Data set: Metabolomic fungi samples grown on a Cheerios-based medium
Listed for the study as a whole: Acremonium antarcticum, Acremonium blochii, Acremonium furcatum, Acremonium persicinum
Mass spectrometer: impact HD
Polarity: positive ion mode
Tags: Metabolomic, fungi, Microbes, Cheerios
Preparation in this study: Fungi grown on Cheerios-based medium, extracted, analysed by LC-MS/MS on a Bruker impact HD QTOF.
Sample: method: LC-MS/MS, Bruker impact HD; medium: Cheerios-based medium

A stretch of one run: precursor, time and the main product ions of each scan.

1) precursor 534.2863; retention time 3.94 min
>25%	534.2840
5-25%	95.0859	117.0717	121.1016	123.0444	123.0822	127.0517	131.0510	137.0609	159.1177	271.1737	473.2849	491.2868	519.2859

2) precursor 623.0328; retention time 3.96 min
>25%	477.9901	540.0078	558.0156	623.0330
5-25%	331.9553	343.1159	373.9640	393.9699	413.9742	415.9741	455.9886	457.9819	475.9948	541.0080

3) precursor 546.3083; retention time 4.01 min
>25%	136.0628	546.3080
5-25%	137.0636
<5%	95.0857	121.1035	123.0823	131.0858	133.1032	145.1019	159.1177	169.1008	203.1429	243.1762	528.3001

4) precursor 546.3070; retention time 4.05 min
>25%	136.0628	546.3074
5-25%	95.0867	137.0468	144.1030	165.0903	203.1437	393.2383	528.2982
<5%	119.0877	123.0434	145.1032	213.1261	253.1583

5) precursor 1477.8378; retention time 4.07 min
>25%	721.4158	739.4261	740.4294
5-25%	147.0662	253.1967	271.2069	431.3166	579.3170	593.3696	594.3706	722.4193	741.4337
<5%	413.3059	663.3765

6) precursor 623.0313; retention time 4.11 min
>25%	477.9904	540.0067	558.0179	623.0330
5-25%	291.9398	331.9539	351.9568	393.9687	413.9791	415.9751	455.9890	457.9849	475.9925	541.0081

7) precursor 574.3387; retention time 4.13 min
>25%	164.0942	574.3408
5-25%	95.0879	123.0421	123.0836	132.0812	165.0962	178.0865	197.0786	209.0810	237.1136	249.1088	255.1183	311.1465

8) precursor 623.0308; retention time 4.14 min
>25%	477.9908	540.0073	558.0161	623.0316
5-25%	123.0431	351.9632	393.9740	413.9770	433.9928	455.9917	457.9843	475.9966	541.0090	559.0250

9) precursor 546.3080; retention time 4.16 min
>25%	136.0628	546.3074
5-25%	95.0863	137.0639
<5%	93.0714	121.0656	123.0814	145.1023	147.0812	159.0904	159.1175	203.1423	286.1585	393.2445

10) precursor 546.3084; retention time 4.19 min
>25%	136.0633	159.0923	258.1621	546.3074
5-25%	137.0650	171.1512	191.0831	199.1444	203.1457	235.1478	286.1557	322.1557	350.1534	385.2256

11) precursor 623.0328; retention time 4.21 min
>25%	477.9914	540.0081	623.0322
5-25%	134.0601	152.0709	289.9443	331.9576	393.9715	413.9802	415.9730	455.9892	475.9960	541.0109	558.0129

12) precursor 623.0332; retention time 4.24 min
>25%	477.9901	540.0063	558.0198	623.0329
5-25%	289.9438	331.9519	351.9575	393.9728	413.9754	415.9738	455.9847	475.9943	541.0117	559.0245

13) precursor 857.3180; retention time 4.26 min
>25%	285.0228	287.0183
5-25%	156.0129	286.0254	316.2867	318.0663	447.0764
<5%	108.0483	123.0432	317.2924	327.0319	336.0769	427.2114	449.0824

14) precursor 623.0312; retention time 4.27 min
>25%	477.9893	540.0064	623.0343
5-25%	181.0850	316.2851	331.9555	353.9589	393.9718	413.9785	415.9748	455.9896	475.9941	541.0057	558.0155

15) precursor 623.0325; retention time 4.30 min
>25%	477.9913	540.0064	558.0165	623.0320
5-25%	316.2899	331.9564	393.9700	413.9808	415.9725	455.9879	475.9955	541.0071
<5%	123.0421	125.9931

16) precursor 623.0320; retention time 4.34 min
>25%	475.9963	477.9897	540.0063	558.0146	623.0318
5-25%	237.1131	316.2865	331.9534	393.9723	413.9797	415.9734	455.9861	541.0061	621.4104

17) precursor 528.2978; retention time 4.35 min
>25%	136.0628	528.2982
5-25%	137.0638
<5%	95.0865	107.0503	119.0872	121.0651	161.0980	175.1133	187.1141	199.1113	225.1656	227.1469	510.2904

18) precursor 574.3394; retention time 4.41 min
>25%	164.0944	574.3397
5-25%	165.0968
<5%	95.0867	105.0681	107.0869	123.0420	123.0827	131.0865	177.1026	197.0773	258.1743	393.2468	556.3275

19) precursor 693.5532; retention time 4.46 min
>25%	318.3011
5-25%	123.0414	282.2806	300.2916	319.3056	376.2598
<5%	97.0678	123.0817	137.0567	195.1019	277.1433	283.1517	320.3038	398.2444

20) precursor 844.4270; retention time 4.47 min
>25%	744.3389	745.3433	813.4090	814.4131
5-25%	656.3082	690.3268	699.3189	700.3265	716.3425	746.3468	796.4047	815.4130	844.4284
<5%	797.4120

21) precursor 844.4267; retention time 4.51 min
>25%	744.3395	745.3432	813.4080	814.4139
5-25%	209.0794	263.2402	287.0183	616.2982	656.3167	657.3169	699.3202	746.3421	815.4201	844.4271

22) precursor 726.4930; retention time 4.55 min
>25%	294.2814
5-25%	295.2842	312.2904	437.1944
<5%	86.0619	95.0874	119.0875	133.1029	137.0597	147.1169	181.0860	264.2688	276.2689	438.2019

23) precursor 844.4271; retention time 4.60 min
>25%	744.3378	745.3427	813.4095	814.4124	844.4277
5-25%	572.2743	636.3415	656.3181	657.3203	699.3174	700.3328	746.3483	798.3867	815.4153

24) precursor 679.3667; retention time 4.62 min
>25%	351.1788
5-25%	123.0429	123.0800	195.0991	209.0803	223.0941	251.1249	291.1200	323.1499	329.1580	352.1830	360.3119	365.1908	437.1925

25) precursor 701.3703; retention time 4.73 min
>25%	701.3724
5-25%	123.0411	123.0820	137.0569	181.0854	209.0810	237.1161	255.1247	267.1281	277.0948	295.1543	325.1608	385.1854	393.2642

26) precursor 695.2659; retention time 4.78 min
>25%	156.0125	285.0219	287.0190
5-25%	108.0453	157.0157	203.1447	286.0247
<5%	92.0506	130.0175	158.0086	204.1480	243.1750	288.0219	393.2448

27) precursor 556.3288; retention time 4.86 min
>25%	164.0938	556.3279
5-25%	123.0417	135.0812	137.0565	165.0972	181.0858	193.0851	235.1324	237.1157	249.1116	253.1449	293.1359	311.1496

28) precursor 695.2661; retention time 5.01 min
>25%	156.0123	285.0223	287.0198
5-25%	157.0149	203.1451	286.0253
<5%	108.0454	123.0437	130.0178	158.0080	204.1463	243.1754	288.0233	401.1917

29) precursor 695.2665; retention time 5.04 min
>25%	156.0125	285.0222	287.0190
5-25%	108.0456	157.0169	203.1443	286.0246	297.0226
<5%	130.0176	158.0092	184.0744	243.1768	288.0256	299.0208

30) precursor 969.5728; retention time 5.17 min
>25%	355.1999	454.2676	667.3756	752.4337	816.4971	817.5046	818.5023	824.4658	825.4578	837.4836	838.4811
5-25%	270.1429	455.2685	802.4879
